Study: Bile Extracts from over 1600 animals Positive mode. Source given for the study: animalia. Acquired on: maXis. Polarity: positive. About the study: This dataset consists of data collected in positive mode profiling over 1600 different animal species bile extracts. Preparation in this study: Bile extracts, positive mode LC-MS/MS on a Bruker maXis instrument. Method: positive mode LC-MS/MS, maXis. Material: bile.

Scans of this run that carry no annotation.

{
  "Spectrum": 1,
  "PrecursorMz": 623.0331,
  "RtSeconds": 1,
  "mz": [125.994,331.951,351.965,393.971,413.976,415.971,455.987,475.990,477.991,478.986,540.005,541.009,558.014,623.032],
  "intensity": [0.07,0.14,0.08,0.21,0.15,0.17,0.19,0.22,0.41,0.08,0.98,0.11,0.30,1.00]
}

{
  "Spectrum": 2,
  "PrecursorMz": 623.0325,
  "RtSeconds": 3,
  "mz": [331.953,351.961,393.968,413.974,415.975,455.987,457.984,475.994,477.989,478.996,540.005,541.012,558.016,623.031],
  "intensity": [0.11,0.09,0.23,0.13,0.18,0.21,0.08,0.26,0.44,0.06,0.90,0.11,0.29,1.00]
}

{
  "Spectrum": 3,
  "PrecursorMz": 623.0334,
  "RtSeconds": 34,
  "mz": [331.955,351.957,393.971,413.976,415.975,455.986,457.983,475.992,477.988,540.005,541.010,558.020,559.018,623.032],
  "intensity": [0.12,0.08,0.19,0.14,0.12,0.18,0.07,0.18,0.38,1.00,0.11,0.31,0.06,0.73]
}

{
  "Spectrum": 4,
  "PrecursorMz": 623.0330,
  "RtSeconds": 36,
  "mz": [289.947,290.932,331.952,351.960,393.970,413.976,415.958,455.986,475.995,477.987,540.007,541.004,558.019,623.031],
  "intensity": [0.07,0.07,0.14,0.13,0.22,0.16,0.11,0.21,0.22,0.42,1.00,0.11,0.40,0.93]
}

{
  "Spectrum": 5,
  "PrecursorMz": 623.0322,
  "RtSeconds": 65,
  "mz": [289.948,331.954,351.959,393.970,413.978,415.973,455.989,457.980,475.995,477.987,540.004,541.012,558.016,623.032],
  "intensity": [0.08,0.12,0.07,0.27,0.16,0.15,0.29,0.06,0.29,0.37,1.00,0.11,0.37,0.98]
}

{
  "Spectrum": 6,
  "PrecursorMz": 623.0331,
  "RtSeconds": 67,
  "mz": [269.938,331.951,351.961,393.967,413.975,415.971,455.987,457.978,475.994,477.989,540.005,541.011,558.016,623.033],
  "intensity": [0.05,0.11,0.06,0.21,0.15,0.14,0.17,0.08,0.21,0.34,0.99,0.11,0.30,1.00]
}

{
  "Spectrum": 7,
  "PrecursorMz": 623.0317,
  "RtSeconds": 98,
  "mz": [289.943,331.956,351.958,393.973,413.979,415.974,455.987,457.981,475.993,477.986,540.005,541.008,558.019,623.032],
  "intensity": [0.07,0.12,0.08,0.23,0.15,0.16,0.21,0.07,0.20,0.42,1.00,0.14,0.32,0.93]
}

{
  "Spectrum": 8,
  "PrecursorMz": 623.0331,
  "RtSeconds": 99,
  "mz": [289.945,309.947,351.958,393.971,413.978,415.972,455.989,457.986,475.994,477.989,540.005,541.012,558.011,623.032],
  "intensity": [0.10,0.07,0.09,0.22,0.16,0.11,0.23,0.08,0.25,0.40,0.94,0.12,0.29,1.00]
}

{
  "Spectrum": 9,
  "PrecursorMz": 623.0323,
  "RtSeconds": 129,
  "mz": [289.939,331.953,351.962,393.972,413.980,415.973,455.987,457.987,475.994,477.989,540.007,541.010,558.016,623.032],
  "intensity": [0.07,0.10,0.11,0.21,0.14,0.12,0.18,0.07,0.22,0.33,1.00,0.11,0.32,0.87]
}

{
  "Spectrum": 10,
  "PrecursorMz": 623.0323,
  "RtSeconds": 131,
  "mz": [331.953,351.961,393.969,413.978,415.974,455.986,475.994,477.989,478.991,540.006,541.012,558.018,559.017,623.032],
  "intensity": [0.16,0.08,0.23,0.12,0.14,0.22,0.24,0.38,0.08,1.00,0.14,0.35,0.08,0.97]
}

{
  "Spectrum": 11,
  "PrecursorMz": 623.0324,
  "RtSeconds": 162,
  "mz": [331.954,351.961,393.970,413.976,415.972,455.989,457.976,475.993,477.992,478.986,540.007,541.005,558.015,623.034],
  "intensity": [0.13,0.11,0.23,0.12,0.12,0.25,0.07,0.24,0.44,0.06,1.00,0.11,0.33,1.00]
}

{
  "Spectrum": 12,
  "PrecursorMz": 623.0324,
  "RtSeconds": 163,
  "mz": [289.944,331.953,351.956,393.966,413.976,415.970,455.984,475.991,477.989,478.987,540.004,541.006,558.016,623.030],
  "intensity": [0.09,0.13,0.08,0.22,0.14,0.14,0.18,0.20,0.47,0.09,1.00,0.12,0.33,0.98]
}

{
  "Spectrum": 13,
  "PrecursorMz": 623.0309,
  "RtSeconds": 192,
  "mz": [289.945,331.951,351.960,393.970,413.976,415.972,455.986,457.981,475.993,477.987,540.006,541.010,558.019,623.030],
  "intensity": [0.10,0.13,0.09,0.27,0.15,0.17,0.22,0.08,0.28,0.41,1.00,0.15,0.32,0.94]
}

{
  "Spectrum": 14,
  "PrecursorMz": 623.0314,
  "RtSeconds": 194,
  "mz": [289.942,331.954,351.959,393.973,413.978,415.973,455.982,475.993,477.989,540.004,541.007,558.014,559.023,623.032],
  "intensity": [0.06,0.11,0.09,0.26,0.16,0.14,0.20,0.21,0.44,1.00,0.13,0.33,0.06,0.97]
}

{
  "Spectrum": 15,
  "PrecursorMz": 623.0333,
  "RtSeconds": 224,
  "mz": [289.953,331.951,351.958,393.973,413.979,415.975,455.988,457.983,475.993,477.990,540.004,541.011,558.014,623.033],
  "intensity": [0.06,0.11,0.10,0.20,0.13,0.14,0.20,0.10,0.27,0.41,1.00,0.11,0.38,0.95]
}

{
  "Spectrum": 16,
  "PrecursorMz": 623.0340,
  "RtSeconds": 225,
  "mz": [245.938,331.954,351.958,393.967,413.976,415.973,455.985,457.978,475.993,477.988,540.006,541.008,558.014,623.033],
  "intensity": [0.06,0.15,0.07,0.24,0.19,0.17,0.24,0.08,0.33,0.41,1.00,0.16,0.34,0.84]
}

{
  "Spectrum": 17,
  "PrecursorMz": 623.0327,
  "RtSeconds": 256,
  "mz": [289.946,331.953,351.960,393.971,413.973,415.973,455.984,457.984,475.993,477.989,540.006,541.015,558.016,623.031],
  "intensity": [0.09,0.12,0.12,0.21,0.13,0.14,0.20,0.08,0.25,0.39,1.00,0.09,0.32,0.78]
}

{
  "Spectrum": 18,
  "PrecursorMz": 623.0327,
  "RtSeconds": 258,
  "mz": [289.944,331.954,351.961,393.969,413.976,415.971,455.987,457.979,475.995,477.988,540.004,541.003,558.017,623.032],
  "intensity": [0.10,0.14,0.10,0.20,0.16,0.11,0.22,0.08,0.24,0.42,1.00,0.12,0.34,0.91]
}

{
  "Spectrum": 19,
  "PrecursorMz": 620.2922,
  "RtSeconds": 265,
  "mz": [126.024,213.165,250.112,331.954,379.300,393.968,413.976,415.974,455.985,475.994,477.987,540.005,558.017,618.301],
  "intensity": [0.13,0.16,0.12,0.13,0.13,0.23,0.12,0.13,0.22,0.18,0.35,1.00,0.35,0.12]
}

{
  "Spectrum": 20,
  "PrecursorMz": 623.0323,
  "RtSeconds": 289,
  "mz": [289.945,331.955,351.961,393.972,413.974,415.972,455.988,457.984,475.993,477.989,540.005,541.007,558.014,623.032],
  "intensity": [0.07,0.13,0.09,0.23,0.14,0.12,0.21,0.07,0.23,0.40,1.00,0.11,0.36,0.94]
}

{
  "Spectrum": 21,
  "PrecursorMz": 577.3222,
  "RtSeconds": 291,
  "mz": [148.007,213.166,250.112,255.213,379.298,504.313,505.317,506.310,526.295,527.297,542.264,544.305,560.268,562.319],
  "intensity": [0.42,0.10,0.32,0.15,0.23,0.83,0.30,0.12,1.00,0.16,0.22,0.54,0.16,0.18]
}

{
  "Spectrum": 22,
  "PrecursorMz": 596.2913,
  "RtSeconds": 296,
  "mz": [148.004,526.282,542.219,542.267,543.277,560.261,561.237,561.280,576.262,578.288,579.277,580.261,594.263,596.296],
  "intensity": [0.05,0.04,0.02,0.04,0.02,0.06,0.02,0.02,0.02,0.15,0.05,0.02,0.03,1.00]
}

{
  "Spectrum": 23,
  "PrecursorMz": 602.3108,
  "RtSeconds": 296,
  "mz": [398.143,548.251,558.226,564.268,566.229,566.298,567.293,596.293,597.270,597.315,599.335,600.263,600.297,602.309],
  "intensity": [0.02,0.03,0.03,0.04,0.02,0.09,0.03,0.04,0.02,0.02,0.02,0.04,0.04,1.00]
}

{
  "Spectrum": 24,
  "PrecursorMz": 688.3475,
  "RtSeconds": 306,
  "mz": [184.054,430.668,522.333,524.341,596.298,597.256,597.308,598.286,598.320,614.295,615.310,616.306,617.302,685.289],
  "intensity": [0.05,0.05,0.06,0.07,1.00,0.14,0.31,0.11,0.13,0.39,0.17,0.09,0.06,0.06]
}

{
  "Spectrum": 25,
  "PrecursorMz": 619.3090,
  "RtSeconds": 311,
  "mz": [287.945,289.945,331.951,351.958,393.969,413.976,415.973,455.995,475.992,477.987,540.004,541.015,558.015,596.283],
  "intensity": [0.06,0.09,0.09,0.09,0.14,0.17,0.15,0.21,0.26,0.43,1.00,0.07,0.30,0.07]
}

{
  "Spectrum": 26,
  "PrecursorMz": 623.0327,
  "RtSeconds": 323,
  "mz": [289.942,331.953,351.961,393.970,413.975,415.975,455.988,457.986,475.991,477.990,540.005,541.007,558.016,623.034],
  "intensity": [0.07,0.12,0.09,0.24,0.14,0.14,0.20,0.09,0.22,0.39,1.00,0.12,0.31,0.99]
}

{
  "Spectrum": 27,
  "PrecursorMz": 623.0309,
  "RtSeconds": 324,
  "mz": [289.945,331.953,351.961,393.969,413.977,415.973,455.987,457.982,475.995,477.990,540.006,541.013,558.017,623.032],
  "intensity": [0.07,0.11,0.09,0.21,0.14,0.17,0.21,0.07,0.22,0.37,0.99,0.12,0.31,1.00]
}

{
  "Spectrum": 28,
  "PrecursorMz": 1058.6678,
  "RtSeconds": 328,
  "mz": [201.159,355.068,459.350,460.361,481.303,504.306,506.332,507.328,508.321,509.317,524.311,524.345,525.350,586.311],
  "intensity": [0.08,0.05,0.06,0.05,0.04,0.04,1.00,0.30,0.11,0.04,0.05,0.12,0.04,0.04]
}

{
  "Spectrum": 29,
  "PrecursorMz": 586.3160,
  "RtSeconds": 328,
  "mz": [159.123,289.941,312.089,550.277,566.181,568.287,569.292,569.319,580.213,580.248,580.292,583.276,584.295,586.311],
  "intensity": [0.02,0.02,0.02,0.03,0.03,0.04,0.03,0.03,0.02,0.02,0.03,0.02,0.08,1.00]
}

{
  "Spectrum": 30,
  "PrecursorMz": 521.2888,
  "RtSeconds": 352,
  "mz": [104.112,146.983,184.075,185.083,313.271,314.276,405.310,423.319,424.323,441.327,459.246,460.256,461.233,518.310],
  "intensity": [0.33,0.10,1.00,0.12,0.16,0.14,0.06,0.49,0.10,0.39,0.72,0.30,0.09,0.11]
}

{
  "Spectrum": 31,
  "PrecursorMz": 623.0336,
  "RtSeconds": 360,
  "mz": [184.072,331.955,351.962,393.968,395.968,413.983,415.975,455.993,475.998,477.985,540.009,541.004,558.015,623.031],
  "intensity": [0.07,0.14,0.12,0.26,0.07,0.13,0.18,0.16,0.27,0.29,1.00,0.08,0.33,0.83]
}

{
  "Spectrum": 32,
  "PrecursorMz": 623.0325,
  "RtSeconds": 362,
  "mz": [184.076,331.958,353.956,393.974,413.979,415.969,455.984,475.999,477.990,540.004,541.003,558.021,559.014,623.036],
  "intensity": [0.13,0.15,0.10,0.27,0.14,0.13,0.27,0.22,0.45,1.00,0.11,0.32,0.09,0.87]
}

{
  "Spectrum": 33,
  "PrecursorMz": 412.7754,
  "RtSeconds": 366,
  "mz": [125.001,163.013,184.073,216.975,319.195,327.082,337.201,338.204,339.228,341.191,343.022,355.211,356.199,359.245],
  "intensity": [0.07,0.15,0.18,0.10,0.20,0.15,1.00,0.25,0.06,0.08,0.08,0.22,0.06,0.16]
}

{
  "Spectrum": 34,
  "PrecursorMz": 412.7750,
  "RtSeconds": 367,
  "mz": [163.015,181.030,184.075,319.199,320.198,327.083,337.206,338.202,339.201,341.226,355.217,356.227,359.247,360.219],
  "intensity": [0.18,0.14,0.18,0.23,0.11,0.07,1.00,0.23,0.06,0.11,0.17,0.08,0.10,0.06]
}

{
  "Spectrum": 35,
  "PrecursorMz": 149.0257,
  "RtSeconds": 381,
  "mz": [111.045,120.993,121.032,122.029,149.025],
  "intensity": [0.10,0.04,0.70,0.12,1.00]
}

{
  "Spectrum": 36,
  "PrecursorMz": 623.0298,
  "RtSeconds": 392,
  "mz": [184.074,287.952,331.945,351.953,393.968,413.972,415.975,455.988,475.995,477.989,540.006,541.001,558.018,623.033],
  "intensity": [0.47,0.09,0.09,0.15,0.25,0.17,0.15,0.28,0.21,0.44,1.00,0.13,0.39,0.75]
}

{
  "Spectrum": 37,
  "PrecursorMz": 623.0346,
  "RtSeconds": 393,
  "mz": [184.074,291.935,331.953,351.958,393.970,413.976,415.973,455.988,475.995,477.989,540.005,541.011,558.020,623.032],
  "intensity": [0.13,0.09,0.15,0.10,0.25,0.17,0.20,0.25,0.25,0.35,1.00,0.14,0.42,0.99]
}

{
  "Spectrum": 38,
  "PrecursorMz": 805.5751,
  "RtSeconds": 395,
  "mz": [146.984,164.996,184.032,184.075,502.335,503.311,504.329,506.357,603.528,625.513,626.517,749.345,749.508,750.518],
  "intensity": [0.38,0.06,0.09,1.00,0.13,0.04,0.05,0.06,0.12,0.39,0.16,0.06,0.54,0.16]
}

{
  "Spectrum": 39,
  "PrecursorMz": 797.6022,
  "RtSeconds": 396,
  "mz": [125.004,146.983,164.995,184.075,185.073,603.532,604.552,625.492,625.530,749.504,782.579,786.598,787.613,794.576],
  "intensity": [0.03,0.09,0.04,1.00,0.06,0.05,0.04,0.07,0.05,0.04,0.04,0.14,0.04,0.04]
}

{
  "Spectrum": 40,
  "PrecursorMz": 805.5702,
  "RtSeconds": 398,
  "mz": [146.982,184.073,185.077,502.327,504.342,506.358,507.363,603.536,604.529,625.515,626.515,749.504,750.441,750.511],
  "intensity": [0.37,1.00,0.11,0.11,0.05,0.04,0.04,0.20,0.09,0.43,0.12,0.59,0.05,0.11]
}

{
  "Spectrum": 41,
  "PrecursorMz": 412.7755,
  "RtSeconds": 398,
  "mz": [104.112,124.999,163.019,184.071,216.982,319.192,337.121,337.204,338.206,341.228,355.213,356.222,359.242,360.214],
  "intensity": [0.04,0.04,0.13,0.09,0.06,0.17,0.04,1.00,0.27,0.05,0.19,0.05,0.07,0.07]
}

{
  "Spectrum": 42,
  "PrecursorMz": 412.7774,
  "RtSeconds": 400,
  "mz": [125.001,163.017,181.025,184.075,216.982,319.196,320.199,337.205,338.211,339.216,341.238,355.207,359.253,360.219],
  "intensity": [0.07,0.10,0.03,0.08,0.05,0.16,0.04,1.00,0.21,0.05,0.05,0.08,0.09,0.07]
}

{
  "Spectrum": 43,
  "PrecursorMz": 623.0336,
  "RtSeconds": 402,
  "mz": [184.073,331.957,351.953,353.951,393.968,413.978,415.962,455.983,475.992,477.990,540.005,541.005,558.017,623.036],
  "intensity": [0.14,0.14,0.08,0.08,0.27,0.13,0.11,0.23,0.23,0.29,1.00,0.14,0.30,0.77]
}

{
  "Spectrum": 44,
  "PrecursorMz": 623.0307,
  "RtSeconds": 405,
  "mz": [184.076,351.962,393.971,413.977,415.971,455.989,457.988,475.991,477.988,540.004,541.015,558.015,559.022,623.030],
  "intensity": [0.38,0.18,0.24,0.11,0.10,0.16,0.09,0.16,0.41,1.00,0.12,0.38,0.09,0.91]
}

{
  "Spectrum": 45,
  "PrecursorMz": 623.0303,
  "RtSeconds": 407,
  "mz": [184.073,331.954,351.960,393.968,413.968,415.971,455.976,457.981,475.992,477.993,540.009,541.011,558.019,623.028],
  "intensity": [0.18,0.21,0.12,0.22,0.14,0.13,0.17,0.10,0.21,0.50,1.00,0.13,0.35,0.87]
}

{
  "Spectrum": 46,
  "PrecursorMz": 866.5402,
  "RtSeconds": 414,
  "mz": [146.982,184.075,502.328,506.352,603.536,604.515,625.522,626.509,749.473,750.508,808.540,808.589,809.604,810.586],
  "intensity": [0.38,1.00,0.09,0.16,0.11,0.07,0.21,0.11,0.19,0.17,0.32,0.55,0.28,0.07]
}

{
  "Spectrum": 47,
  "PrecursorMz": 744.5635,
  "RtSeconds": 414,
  "mz": [121.104,123.122,184.075,306.288,310.310,319.192,337.191,603.417,603.521,604.499,604.538,605.552,606.548,625.523],
  "intensity": [0.03,0.05,1.00,0.03,0.03,0.03,0.03,0.03,0.13,0.04,0.08,0.22,0.08,0.04]
}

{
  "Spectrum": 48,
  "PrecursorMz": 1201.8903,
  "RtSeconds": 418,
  "mz": [184.078,725.548,749.527,750.548,782.515,782.580,786.583,806.574,808.577,809.418,809.587,810.603,811.590,833.596],
  "intensity": [0.12,0.07,0.07,0.07,0.07,0.11,0.11,0.07,1.00,0.07,0.50,0.19,0.07,0.08]
}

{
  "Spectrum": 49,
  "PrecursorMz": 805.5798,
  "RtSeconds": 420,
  "mz": [146.983,164.996,184.075,185.078,465.246,502.330,506.358,603.481,603.532,604.542,625.512,626.515,749.510,750.516],
  "intensity": [0.41,0.03,1.00,0.04,0.03,0.08,0.08,0.04,0.12,0.06,0.47,0.16,0.60,0.20]
}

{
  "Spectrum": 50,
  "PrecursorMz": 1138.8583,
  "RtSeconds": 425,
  "mz": [146.987,184.073,603.537,625.517,626.482,626.522,749.493,750.477,750.516,808.584,809.447,809.583,810.538,810.592],
  "intensity": [0.09,0.09,0.04,0.15,0.05,0.07,0.19,0.10,0.15,1.00,0.05,0.50,0.04,0.15]
}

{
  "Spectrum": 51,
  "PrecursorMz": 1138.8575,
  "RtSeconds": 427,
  "mz": [146.984,184.073,603.537,625.518,626.520,749.511,750.513,751.499,782.565,808.428,808.583,809.456,809.586,810.567],
  "intensity": [0.23,0.11,0.06,0.19,0.10,0.35,0.20,0.06,0.06,0.08,1.00,0.08,0.49,0.12]
}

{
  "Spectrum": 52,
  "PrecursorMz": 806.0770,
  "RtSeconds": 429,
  "mz": [146.984,164.996,184.075,185.077,465.235,502.331,506.375,603.531,604.538,625.516,626.519,749.512,750.517,751.505],
  "intensity": [0.46,0.05,1.00,0.06,0.04,0.06,0.04,0.19,0.06,0.55,0.21,0.82,0.29,0.04]
}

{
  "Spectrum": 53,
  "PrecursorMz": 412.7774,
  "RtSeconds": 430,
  "mz": [125.002,163.018,181.027,184.073,319.192,337.206,338.207,339.214,341.200,341.230,355.214,356.222,359.254,360.214],
  "intensity": [0.08,0.16,0.06,0.16,0.14,1.00,0.28,0.08,0.06,0.06,0.22,0.07,0.15,0.12]
}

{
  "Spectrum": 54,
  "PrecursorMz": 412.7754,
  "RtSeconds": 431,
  "mz": [125.001,163.018,181.031,184.077,216.972,319.133,319.198,337.203,338.209,341.246,355.214,359.242,360.219,361.208],
  "intensity": [0.07,0.16,0.06,0.05,0.05,0.05,0.13,1.00,0.20,0.07,0.15,0.07,0.07,0.04]
}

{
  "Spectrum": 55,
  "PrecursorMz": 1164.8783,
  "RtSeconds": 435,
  "mz": [146.987,184.075,292.097,536.510,603.514,625.506,626.519,749.500,750.489,761.569,787.620,808.583,809.503,809.591],
  "intensity": [0.13,0.43,0.07,0.09,0.10,0.11,0.09,0.22,0.13,0.07,0.08,1.00,0.08,0.20]
}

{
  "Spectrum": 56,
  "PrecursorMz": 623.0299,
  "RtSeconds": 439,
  "mz": [289.945,331.947,351.963,391.976,393.974,415.977,455.988,475.991,477.989,539.923,540.005,541.012,558.014,623.033],
  "intensity": [0.10,0.20,0.12,0.10,0.20,0.17,0.22,0.32,0.49,0.18,1.00,0.12,0.47,0.96]
}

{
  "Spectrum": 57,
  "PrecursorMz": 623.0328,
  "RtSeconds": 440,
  "mz": [289.933,331.948,351.962,393.969,413.971,415.973,455.989,457.979,475.992,477.991,540.005,541.016,558.012,623.035],
  "intensity": [0.10,0.15,0.14,0.37,0.23,0.14,0.27,0.10,0.29,0.46,0.98,0.09,0.49,1.00]
}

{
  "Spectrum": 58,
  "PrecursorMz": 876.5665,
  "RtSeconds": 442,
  "mz": [146.984,184.075,502.328,503.346,506.357,603.528,625.506,626.523,749.481,750.507,808.444,808.498,808.579,809.613],
  "intensity": [0.46,1.00,0.11,0.09,0.10,0.11,0.18,0.14,0.23,0.13,0.09,0.12,0.37,0.20]
}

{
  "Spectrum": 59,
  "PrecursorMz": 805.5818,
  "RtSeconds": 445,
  "mz": [146.983,164.995,184.075,185.081,465.241,502.335,506.356,603.468,603.533,604.527,625.516,626.517,749.511,750.512],
  "intensity": [0.60,0.05,0.96,0.07,0.04,0.06,0.05,0.05,0.23,0.06,0.79,0.22,1.00,0.26]
}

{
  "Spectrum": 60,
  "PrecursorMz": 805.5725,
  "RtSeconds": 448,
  "mz": [146.984,164.996,184.076,185.079,465.243,502.328,524.311,603.535,604.507,604.548,625.517,626.524,749.511,750.515],
  "intensity": [0.64,0.04,0.87,0.05,0.04,0.04,0.05,0.24,0.04,0.04,0.90,0.24,1.00,0.32]
}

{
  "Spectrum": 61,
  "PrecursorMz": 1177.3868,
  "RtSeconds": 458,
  "mz": [146.983,184.074,625.490,749.418,749.510,756.554,758.590,760.582,782.520,783.574,786.596,787.607,808.575,809.571],
  "intensity": [0.09,1.00,0.06,0.07,0.14,0.08,0.07,0.06,0.06,0.08,0.23,0.17,0.37,0.19]
}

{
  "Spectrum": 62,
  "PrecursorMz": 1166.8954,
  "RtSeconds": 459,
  "mz": [146.983,184.057,184.079,625.510,749.512,750.509,751.522,786.596,808.440,808.580,809.418,809.461,809.591,810.587],
  "intensity": [0.14,0.07,0.15,0.08,0.26,0.14,0.06,0.06,0.10,1.00,0.06,0.09,0.53,0.18]
}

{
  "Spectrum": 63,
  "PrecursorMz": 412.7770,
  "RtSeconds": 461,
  "mz": [124.998,146.980,164.020,184.078,216.984,319.195,321.203,337.109,337.203,338.177,338.210,355.216,359.232,360.216],
  "intensity": [0.06,0.07,0.05,0.06,0.05,0.10,0.06,0.05,1.00,0.09,0.15,0.07,0.09,0.06]
}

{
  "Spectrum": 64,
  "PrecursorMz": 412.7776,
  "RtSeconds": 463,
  "mz": [125.001,163.016,181.029,184.082,258.033,319.200,337.135,337.203,338.183,338.210,339.214,355.215,359.245,360.228],
  "intensity": [0.07,0.13,0.06,0.09,0.09,0.24,0.08,1.00,0.10,0.12,0.09,0.18,0.09,0.06]
}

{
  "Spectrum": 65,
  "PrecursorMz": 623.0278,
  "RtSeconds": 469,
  "mz": [331.955,351.956,353.953,393.969,413.980,415.968,455.979,475.993,477.984,478.983,540.007,541.009,558.015,623.032],
  "intensity": [0.15,0.19,0.10,0.19,0.17,0.21,0.21,0.24,0.51,0.12,0.99,0.15,0.38,1.00]
}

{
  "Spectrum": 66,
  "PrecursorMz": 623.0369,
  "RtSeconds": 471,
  "mz": [290.930,331.955,351.963,393.968,413.973,415.970,455.989,457.981,475.994,477.988,540.006,541.016,558.012,623.029],
  "intensity": [0.10,0.10,0.12,0.30,0.17,0.11,0.24,0.09,0.26,0.45,1.00,0.12,0.46,1.00]
}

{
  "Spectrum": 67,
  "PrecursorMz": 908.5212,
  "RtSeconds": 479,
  "mz": [95.091,146.979,184.074,246.910,283.020,284.026,289.980,303.985,305.980,306.935,306.982,307.993,649.476,908.508],
  "intensity": [0.08,0.06,0.12,0.06,0.70,0.09,0.06,0.05,1.00,0.06,0.24,0.08,0.07,0.16]
}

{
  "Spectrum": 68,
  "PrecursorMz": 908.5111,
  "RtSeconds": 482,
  "mz": [184.079,282.975,283.024,284.028,303.970,305.897,305.982,306.980,307.976,603.542,627.541,649.480,808.597,908.513],
  "intensity": [0.13,0.06,0.59,0.10,0.06,0.05,1.00,0.21,0.05,0.06,0.07,0.04,0.07,0.17]
}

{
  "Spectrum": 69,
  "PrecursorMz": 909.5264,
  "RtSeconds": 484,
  "mz": [184.040,184.072,282.934,283.014,284.017,305.980,306.985,626.248,629.273,649.536,650.533,808.604,809.586,909.525],
  "intensity": [0.06,0.20,0.10,0.56,0.05,1.00,0.31,0.05,0.04,0.06,0.06,0.06,0.04,0.13]
}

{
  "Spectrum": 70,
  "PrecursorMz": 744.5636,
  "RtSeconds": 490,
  "mz": [184.075,185.083,267.266,306.251,306.281,308.303,601.524,603.529,604.552,605.552,606.555],
  "intensity": [1.00,0.04,0.03,0.02,0.02,0.02,0.03,0.10,0.04,0.15,0.05]
}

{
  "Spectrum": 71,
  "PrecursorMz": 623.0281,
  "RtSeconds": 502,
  "mz": [289.941,331.961,351.951,393.973,413.977,415.974,455.989,475.997,477.987,540.006,541.010,557.946,558.018,623.031],
  "intensity": [0.13,0.11,0.11,0.23,0.13,0.13,0.18,0.28,0.43,0.98,0.11,0.10,0.42,1.00]
}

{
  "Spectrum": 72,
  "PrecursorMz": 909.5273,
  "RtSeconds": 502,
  "mz": [104.114,146.986,184.060,184.076,264.261,283.022,303.989,305.979,306.935,306.980,307.983,649.536,907.704,909.522],
  "intensity": [0.05,0.04,0.04,0.05,0.05,0.33,0.04,1.00,0.04,0.16,0.05,0.04,0.03,0.15]
}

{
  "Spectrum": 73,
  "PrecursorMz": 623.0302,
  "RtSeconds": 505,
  "mz": [287.945,311.951,331.951,393.968,413.982,415.972,455.988,475.992,477.988,539.906,540.005,541.016,558.021,623.030],
  "intensity": [0.09,0.08,0.15,0.21,0.09,0.12,0.21,0.24,0.32,0.07,1.00,0.10,0.21,0.89]
}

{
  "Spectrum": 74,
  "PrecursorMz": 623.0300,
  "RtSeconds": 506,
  "mz": [245.942,331.938,351.956,373.959,393.970,413.984,415.970,455.991,475.987,477.992,540.008,541.001,558.009,623.035],
  "intensity": [0.11,0.14,0.13,0.09,0.16,0.15,0.11,0.16,0.21,0.42,0.99,0.14,0.44,1.00]
}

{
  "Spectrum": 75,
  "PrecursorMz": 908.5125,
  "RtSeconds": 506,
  "mz": [104.111,146.985,184.076,283.019,303.978,305.982,306.980,307.975,323.995,625.477,627.531,649.484,747.492,749.524],
  "intensity": [0.06,0.04,0.06,0.30,0.03,1.00,0.21,0.04,0.03,0.04,0.03,0.05,0.03,0.03]
}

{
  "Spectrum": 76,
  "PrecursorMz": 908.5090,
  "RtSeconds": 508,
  "mz": [104.107,146.983,264.276,283.020,303.982,305.979,306.980,307.984,341.297,603.534,627.512,628.552,649.488,908.513],
  "intensity": [0.04,0.06,0.03,0.47,0.06,1.00,0.14,0.05,0.04,0.04,0.05,0.04,0.04,0.11]
}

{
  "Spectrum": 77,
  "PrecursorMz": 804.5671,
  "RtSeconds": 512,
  "mz": [146.984,164.992,184.074,185.080,465.233,603.532,604.530,621.483,625.369,625.513,626.525,745.472,749.510,750.507],
  "intensity": [0.91,0.07,1.00,0.04,0.08,0.35,0.06,0.06,0.04,0.77,0.12,0.06,0.50,0.09]
}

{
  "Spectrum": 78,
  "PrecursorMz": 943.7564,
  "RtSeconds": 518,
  "mz": [146.983,367.253,603.537,625.522,749.504,750.516,804.561,808.583,809.587,810.598,939.765,940.773,941.747,943.764],
  "intensity": [0.35,0.16,0.13,0.42,0.44,0.19,0.13,0.89,0.48,0.18,0.19,0.25,0.25,1.00]
}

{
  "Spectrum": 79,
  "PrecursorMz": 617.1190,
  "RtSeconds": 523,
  "mz": [99.087,135.001,223.054,254.215,264.250,299.062,300.060,301.067,359.050,558.035,617.113],
  "intensity": [0.04,0.03,0.04,0.03,0.03,0.07,0.08,0.05,0.04,0.05,1.00]
}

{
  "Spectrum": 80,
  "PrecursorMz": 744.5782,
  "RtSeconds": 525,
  "mz": [135.123,146.976,184.076,185.080,264.251,267.280,307.284,308.268,308.297,341.312,603.531,604.525,604.564,605.541],
  "intensity": [0.04,0.04,1.00,0.06,0.03,0.04,0.05,0.03,0.03,0.05,0.11,0.04,0.05,0.15]
}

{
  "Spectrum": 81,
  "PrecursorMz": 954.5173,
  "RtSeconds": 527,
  "mz": [146.987,184.076,185.076,305.980,625.519,749.484,786.503,786.606,787.611,808.573,865.651,951.760,952.728,952.767],
  "intensity": [0.06,1.00,0.04,0.16,0.06,0.04,0.04,0.14,0.07,0.07,0.04,0.04,0.05,0.04]
}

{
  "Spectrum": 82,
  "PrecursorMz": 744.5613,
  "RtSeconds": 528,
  "mz": [97.102,107.092,125.002,184.075,308.288,310.324,332.300,337.283,443.247,603.472,603.533,605.483,605.548,606.539],
  "intensity": [0.04,0.05,0.04,1.00,0.04,0.04,0.04,0.05,0.04,0.04,0.18,0.04,0.20,0.04]
}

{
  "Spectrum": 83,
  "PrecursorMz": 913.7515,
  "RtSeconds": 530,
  "mz": [283.023,305.974,306.988,333.200,334.212,335.213,469.321,909.500,909.716,910.525,910.717,911.532,911.606,911.734],
  "intensity": [0.36,0.49,0.19,0.19,0.13,0.20,0.12,0.19,0.21,0.11,0.42,0.17,0.17,1.00]
}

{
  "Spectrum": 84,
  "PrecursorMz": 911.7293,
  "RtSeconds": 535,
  "mz": [169.120,283.020,305.980,306.983,307.977,333.196,335.213,629.458,655.501,908.447,908.518,909.516,909.721,911.734],
  "intensity": [0.05,0.24,1.00,0.21,0.06,0.10,0.09,0.05,0.05,0.07,0.12,0.12,0.35,0.61]
}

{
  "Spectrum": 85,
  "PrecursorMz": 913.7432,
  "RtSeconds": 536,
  "mz": [283.023,305.982,306.982,307.985,333.203,335.212,615.497,629.438,749.534,909.697,910.509,910.742,911.725,913.751],
  "intensity": [0.32,0.36,0.16,0.15,0.10,0.19,0.10,0.11,0.10,0.16,0.17,0.26,1.00,0.55]
}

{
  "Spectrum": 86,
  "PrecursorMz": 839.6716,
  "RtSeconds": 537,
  "mz": [146.982,184.075,185.076,208.003,319.224,320.218,321.233,557.375,557.417,639.491,653.548,778.615,836.596,839.677],
  "intensity": [0.06,1.00,0.07,0.03,0.25,0.04,0.04,0.03,0.04,0.08,0.03,0.03,0.05,0.41]
}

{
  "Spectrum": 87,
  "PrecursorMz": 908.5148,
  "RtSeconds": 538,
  "mz": [104.111,146.988,283.017,303.985,305.981,306.982,307.982,333.202,335.211,613.477,655.483,749.475,906.513,908.521],
  "intensity": [0.03,0.06,0.13,0.06,1.00,0.19,0.06,0.07,0.08,0.03,0.03,0.03,0.04,0.18]
}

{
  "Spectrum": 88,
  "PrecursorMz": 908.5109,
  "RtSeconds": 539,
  "mz": [104.108,146.985,246.903,283.018,286.988,289.969,303.983,305.979,306.983,333.204,335.172,335.222,653.477,908.504],
  "intensity": [0.06,0.05,0.04,0.19,0.06,0.04,0.07,1.00,0.24,0.09,0.05,0.10,0.05,0.22]
}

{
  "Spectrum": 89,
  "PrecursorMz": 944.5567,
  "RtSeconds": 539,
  "mz": [146.986,184.074,367.223,603.521,625.509,626.513,749.504,750.503,808.586,809.576,810.595,940.765,941.749,942.781],
  "intensity": [0.50,0.13,0.14,0.20,0.47,0.21,0.52,0.26,1.00,0.40,0.22,0.23,0.33,0.21]
}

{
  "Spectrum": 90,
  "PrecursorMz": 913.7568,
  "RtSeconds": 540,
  "mz": [283.001,305.980,306.934,306.981,333.185,335.205,337.230,631.497,909.713,910.638,910.736,911.461,911.735,913.745],
  "intensity": [0.23,0.36,0.07,0.17,0.07,0.13,0.11,0.07,0.12,0.08,0.19,0.07,1.00,0.49]
}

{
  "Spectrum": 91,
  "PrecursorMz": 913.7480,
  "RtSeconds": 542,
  "mz": [283.019,305.980,306.980,307.986,335.209,629.475,655.471,909.519,909.718,910.683,910.726,911.628,911.738,913.740],
  "intensity": [0.13,0.24,0.12,0.11,0.20,0.10,0.09,0.09,0.14,0.11,0.18,0.17,1.00,0.56]
}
